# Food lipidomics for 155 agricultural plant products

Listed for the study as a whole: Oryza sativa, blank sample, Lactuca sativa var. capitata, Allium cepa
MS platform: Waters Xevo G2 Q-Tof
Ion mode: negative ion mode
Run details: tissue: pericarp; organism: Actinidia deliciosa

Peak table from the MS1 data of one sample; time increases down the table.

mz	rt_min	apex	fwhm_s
176.844	10.73	1.4e3	24
109.040	10.77	9.5e2	2
180.840	10.77	1.1e3	5
299.201	10.81	7.0e2	2
180.842	10.83	8.4e2	2
180.839	10.86	1.1e3	3
158.977	10.88	6.6e2	3
180.840	10.91	7.5e2	12
158.977	10.94	7.2e2	3
176.845	11.03	1.1e3	5
146.968	11.06	6.2e2	2
176.843	11.07	1.2e3	13
109.039	11.08	5.8e2	1
146.968	11.15	6.8e2	3
299.201	11.15	5.8e2	7
180.840	11.16	1.1e3	2
158.976	11.21	1.1e3	5
180.840	11.22	1.0e3	9
100.929	11.30	8.6e2	2
178.842	11.33	2.0e3	48
176.842	11.35	1.1e3	8
109.040	11.35	6.3e2	8
197.806	11.42	6.4e2	2
100.934	11.48	1.0e3	20
178.842	11.52	1.9e3	12
109.041	11.52	8.0e2	5
299.202	11.55	7.5e2	4
158.975	11.66	1.1e3	3
180.841	11.74	9.3e2	14
180.839	11.78	7.8e2	7
1175.061	11.81	6.6e2	3
109.041	11.82	7.1e2	5
1174.071	11.85	9.2e2	5
146.965	11.89	6.4e2	3
299.200	11.93	8.0e2	4
180.840	11.95	8.4e2	10
320.721	11.97	6.5e2	3
178.840	12.00	2.1e3	2
106.040	12.02	6.6e2	2
158.976	12.07	9.8e2	12
